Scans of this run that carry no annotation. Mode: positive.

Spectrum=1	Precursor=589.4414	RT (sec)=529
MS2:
99.080; 5 | 101.096; 8 | 115.076; 6 | 115.112; 74 |
116.115; 3 | 117.092; 100 | 118.096; 14 | 135.101; 2 |
159.139; 4 | 173.116; 7 | 173.154; 72 | 174.157; 12 |
175.133; 75 | 176.137; 12 | 231.195; 10 | 232.199; 4 |
233.175; 51 | 234.178; 4 | 291.217; 22 | 292.223; 5 |
309.225; 3 | 349.261; 9 | 350.266; 4 | 407.300; 7 |
425.317; 3 | 541.396; 2 | 589.436; 2
$$$$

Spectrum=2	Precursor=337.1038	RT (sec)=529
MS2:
97.102; 18 | 141.126; 8 | 181.084; 6 | 182.157; 6 |
191.179; 9 | 198.184; 7 | 203.121; 8 | 228.194; 7 |
237.134; 7 | 240.231; 8 | 243.142; 12 | 252.103; 8 |
275.307; 1 | 277.105; 5 | 317.194; 5 | 319.242; 8 |
319.298; 5 | 321.312; 5 | 335.177; 18 | 335.219; 15 |
335.260; 4 | 337.105; 100
$$$$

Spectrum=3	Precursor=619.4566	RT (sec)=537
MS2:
87.046; 4 | 97.066; 3 | 99.080; 3 | 101.094; 9 |
115.075; 7 | 115.112; 69 | 116.079; 4 | 116.117; 5 |
117.092; 73 | 118.094; 3 | 157.123; 5 | 159.139; 4 |
173.118; 6 | 173.154; 100 | 174.153; 7 | 175.133; 84 |
176.135; 7 | 231.161; 4 | 231.197; 25 | 233.175; 62 |
234.177; 7 | 249.206; 4 | 267.941; 4 | 289.205; 5 |
289.240; 7 | 289.943; 3 | 291.215; 30 | 292.223; 4 |
349.256; 21 | 350.254; 3 | 393.970; 6 | 407.299; 16 |
465.338; 9 | 540.001; 5 | 617.436; 11 | 619.454; 5
$$$$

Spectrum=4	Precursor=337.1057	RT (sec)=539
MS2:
85.067; 10 | 135.120; 8 | 153.125; 11 | 158.126; 10 |
181.084; 5 | 182.099; 10 | 189.144; 9 | 189.164; 11 |
197.048; 8 | 199.099; 16 | 212.202; 10 | 216.067; 9 |
245.223; 8 | 276.135; 4 | 279.103; 7 | 281.250; 6 |
291.195; 14 | 317.318; 7 | 320.344; 10 | 335.152; 4 |
335.185; 15 | 335.224; 9 | 337.105; 100
$$$$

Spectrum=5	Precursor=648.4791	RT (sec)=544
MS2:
99.081; 4 | 101.095; 6 | 115.076; 6 | 115.112; 60 |
116.117; 5 | 117.091; 48 | 118.095; 4 | 157.122; 4 |
159.140; 8 | 173.115; 3 | 173.154; 100 | 174.158; 11 |
175.134; 63 | 176.136; 7 | 203.164; 3 | 231.198; 26 |
232.196; 7 | 233.176; 52 | 234.178; 4 | 249.203; 3 |
251.185; 2 | 289.236; 5 | 291.217; 26 | 292.222; 4 |
347.277; 4 | 349.259; 16 | 350.259; 3 | 367.272; 4 |
407.300; 8 | 408.303; 2 | 425.317; 3 | 465.344; 8 |
483.351; 3 | 523.382; 5 | 541.395; 2 | 599.436; 3
$$$$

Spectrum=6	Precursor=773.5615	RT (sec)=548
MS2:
97.067; 11 | 101.096; 25 | 115.078; 18 | 117.094; 100 |
118.097; 10 | 121.102; 13 | 125.057; 12 | 149.137; 10 |
175.136; 77 | 176.134; 28 | 191.126; 9 | 203.130; 16 |
217.183; 12 | 233.179; 40 | 234.170; 12 | 258.165; 11 |
269.944; 8 | 283.268; 10 | 291.216; 72 | 295.931; 12 |
307.201; 9 | 309.233; 12 | 319.214; 9 | 349.255; 40 |
350.269; 7 | 356.078; 9 | 363.280; 14 | 407.305; 15 |
425.312; 15 | 429.337; 8 | 465.343; 8 | 481.337; 7 |
522.410; 11 | 694.009; 12 | 736.028; 8 | 773.562; 28
$$$$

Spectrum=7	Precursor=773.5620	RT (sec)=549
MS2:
117.091; 100 | 132.100; 20 | 173.145; 17 | 175.128; 29 |
175.141; 34 | 199.162; 16 | 203.134; 25 | 205.087; 19 |
211.134; 18 | 215.159; 22 | 223.171; 19 | 233.173; 83 |
234.182; 18 | 273.213; 16 | 279.175; 17 | 281.055; 17 |
281.188; 19 | 291.220; 41 | 295.267; 16 | 299.074; 25 |
309.227; 25 | 319.214; 16 | 320.209; 16 | 325.271; 19 |
349.271; 29 | 350.263; 36 | 385.312; 22 | 423.262; 20 |
453.296; 17 | 465.344; 30 | 466.341; 17 | 471.340; 17 |
472.353; 25 | 579.999; 22 | 693.990; 25 | 736.045; 48
$$$$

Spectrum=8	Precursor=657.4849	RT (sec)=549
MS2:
81.032; 4 | 101.095; 7 | 115.076; 6 | 115.112; 71 |
116.119; 4 | 117.091; 59 | 157.125; 3 | 159.140; 6 |
173.115; 3 | 173.154; 100 | 174.159; 8 | 175.133; 40 |
176.139; 4 | 214.158; 12 | 231.195; 20 | 232.195; 4 |
233.175; 30 | 234.177; 5 | 243.178; 6 | 272.195; 7 |
289.237; 7 | 291.218; 14 | 292.220; 3 | 301.219; 3 |
311.219; 3 | 330.242; 3 | 349.259; 8 | 350.260; 4 |
371.247; 3 | 407.304; 5 | 411.361; 3 | 429.285; 6 |
465.340; 4 | 487.321; 4 | 523.378; 3 | 543.386; 4
$$$$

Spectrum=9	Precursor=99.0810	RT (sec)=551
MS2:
99.080; 100
$$$$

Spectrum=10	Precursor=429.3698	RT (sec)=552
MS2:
95.083; 41 | 117.093; 45 | 163.109; 41 | 165.092; 100 |
171.101; 36 | 175.128; 76 | 204.203; 28 | 208.217; 40 |
219.139; 70 | 234.185; 40 | 239.024; 40 | 251.128; 45 |
257.094; 34 | 307.192; 36 | 351.218; 34 | 359.027; 24 |
371.329; 45 | 393.302; 30 | 408.916; 40 | 410.377; 33 |
411.346; 27 | 427.311; 56 | 427.404; 89
$$$$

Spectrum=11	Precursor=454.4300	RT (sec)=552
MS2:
107.082; 5 | 112.075; 3 | 149.094; 8 | 183.103; 5 |
183.172; 9 | 197.117; 17 | 206.091; 3 | 216.196; 6 |
226.217; 100 | 227.222; 34 | 244.226; 94 | 245.224; 5 |
254.246; 22 | 255.247; 4 | 267.123; 8 | 272.254; 15 |
282.282; 3 | 305.218; 4 | 344.924; 3 | 376.372; 7 |
408.335; 4 | 409.203; 5 | 419.281; 4 | 452.320; 3 |
452.483; 5
$$$$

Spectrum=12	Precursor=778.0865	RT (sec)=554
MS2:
175.130; 7 | 199.169; 5 | 225.015; 5 | 226.914; 6 |
228.933; 5 | 233.984; 5 | 243.944; 5 | 266.926; 5 |
283.260; 4 | 292.297; 6 | 293.245; 5 | 295.275; 7 |
297.925; 8 | 315.952; 6 | 388.025; 4 | 409.341; 5 |
429.955; 5 | 437.448; 6 | 441.418; 5 | 447.331; 5 |
447.966; 6 | 449.959; 5 | 457.336; 5 | 508.452; 5 |
521.960; 8 | 541.959; 7 | 561.975; 12 | 562.971; 6 |
563.990; 5 | 693.992; 100 | 694.999; 15 | 696.008; 6 |
722.633; 5 | 736.038; 23 | 775.571; 4 | 778.092; 21
$$$$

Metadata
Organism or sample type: Homo sapiens
Instrument: maXis
Preparation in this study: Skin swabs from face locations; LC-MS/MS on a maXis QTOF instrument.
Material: facial skin swab
Time: day 1, 0 hours after first use
Treatment: Colgate facial cleanser
Project: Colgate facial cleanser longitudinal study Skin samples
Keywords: Facial cleanser, skin, temporal
